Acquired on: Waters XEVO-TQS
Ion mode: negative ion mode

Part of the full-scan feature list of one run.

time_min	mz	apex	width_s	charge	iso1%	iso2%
5.95	283.075	6.6e6	10	-	-	-
5.95	169.158	6.5e6	47	-	-	-
5.95	61.763	6.0e6	67	-	-	-
5.95	283.395	5.9e6	8	-	-	-
5.95	283.459	5.8e6	6	-	-	-
5.95	282.755	5.0e6	18	-	-	-
5.95	135.731	4.1e6	57	-	-	-
5.95	61.507	3.6e6	63	-	-	-
5.95	283.523	2.8e6	12	-	-	-
5.95	316.627	2.1e6	22	-	-	-
5.95	228.455	1.9e6	33	-	-	-
5.95	148.987	1.6e6	22	-	-	-
5.98	308.815	9.9e6	14	-	-	-
5.98	61.955	8.6e6	92	-	-	-
5.98	168.774	7.1e6	53	-	-	-
5.98	308.687	5.8e6	18	-	-	-
5.98	135.859	5.2e6	67	-	-	-
5.98	308.623	5.0e6	16	-	-	-
5.98	226.726	5.0e6	20	-	-	-
5.98	308.559	3.9e6	10	-	-	-
5.98	317.011	2.1e6	31	-	-	-
6.02	309.391	8.4e6	16	-	-	-
6.02	61.827	5.4e6	63	-	-	-
6.02	62.275	4.1e6	86	-	-	-
6.02	135.923	3.9e6	84	-	-	-
6.02	224.293	3.5e6	16	-	-	-
6.02	227.046	2.9e6	12	-	-	-
6.02	227.175	2.1e6	22	-	-	-
6.02	176.715	2.0e6	10	-	-	-
6.02	310.096	1.9e6	10	-	-	-
6.05	308.943	8.4e6	14	-	-	-
6.05	61.699	6.7e6	63	-	-	-
6.05	62.211	5.7e6	65	-	-	-
6.05	226.342	3.4e6	24	-	-	-
6.05	226.406	2.5e6	33	-	-	-
6.08	309.007	8.9e6	16	-	-	-
6.08	308.879	8.7e6	16	-	-	-
6.08	309.135	8.3e6	18	-	-	-
6.08	168.902	8.0e6	37	-	-	-
6.08	309.327	8.0e6	16	-	-	-
6.08	309.519	8.0e6	12	-	-	-
6.08	308.751	6.3e6	16	-	-	-
6.08	309.455	4.8e6	18	-	-	-
6.08	226.534	3.6e6	6	-	-	-
6.08	247.921	3.3e6	12	-	-	-
6.08	309.648	2.8e6	8	-	-	-
6.08	310.032	2.4e6	10	-	-	-
6.12	299.659	8.6e6	12	-	-	-
6.12	296.457	7.9e6	10	-	-	-
6.12	382.064	7.3e6	10	-	-	-
6.12	226.790	5.3e6	35	-	-	-
6.12	182.990	5.2e6	8	-	-	-
6.12	381.616	4.1e6	12	-	-	-
6.12	247.729	3.7e6	16	-	-	-
6.12	248.113	3.4e6	14	-	-	-
6.12	158.272	2.1e6	12	-	-	-
6.15	382.256	6.7e6	10	-	-	-
6.15	381.872	6.0e6	10	-	-	-
6.15	382.192	5.5e6	8	-	-	-
6.15	135.987	5.1e6	55	-	-	-
6.15	365.161	5.1e6	8	-	-	-
6.15	381.936	4.6e6	8	-	-	-
6.15	136.307	4.6e6	39	-	-	-
6.15	212.703	4.3e6	27	-	-	-
6.15	247.793	4.2e6	29	-	-	-
6.15	213.087	3.8e6	20	-	-	-
6.15	168.454	3.6e6	41	-	-	-
6.15	247.985	3.5e6	35	-	-	-
6.15	180.365	3.4e6	20	-	-	-
6.15	135.539	3.4e6	45	-	-	-
6.15	225.189	3.2e6	10	-	-	-
6.15	213.215	3.1e6	24	-	-	-
6.15	365.353	3.1e6	10	-	-	-
6.15	213.151	3.0e6	27	-	-	-
6.15	247.537	2.9e6	14	-	-	-
6.15	246.513	2.9e6	12	-	-	-
6.15	212.831	2.7e6	20	-	-	-
6.15	212.639	2.6e6	22	-	-	-
6.19	382.128	6.6e6	10	-	-	-
6.19	382.000	5.9e6	14	-	-	-
6.19	224.485	5.0e6	31	-	-	-
6.19	223.845	5.0e6	14	-	-	-
6.19	223.973	4.7e6	18	-	-	-
6.19	224.037	4.6e6	12	-	-	-
6.19	180.557	3.9e6	27	-	-	-
6.19	181.069	3.9e6	24	-	-	-
6.19	226.470	3.8e6	35	-	-	-
6.19	223.653	3.2e6	10	-	-	-
6.19	246.641	2.8e6	22	-	-	-
6.19	246.897	2.6e6	14	-	-	-
6.19	244.464	2.4e6	14	-	-	-
6.22	323.350	1.0e7	14	-	-	-
6.22	322.902	1.0e7	22	-	-	-
6.22	322.838	9.4e6	20	-	-	-
6.22	323.414	9.4e6	18	-	-	-
6.22	322.774	9.3e6	20	-	-	-
6.22	322.646	9.2e6	18	-	-	-
6.22	322.710	8.0e6	20	-	-	-
6.22	323.542	6.0e6	14	-	-	-
6.22	230.248	5.7e6	12	-	-	-
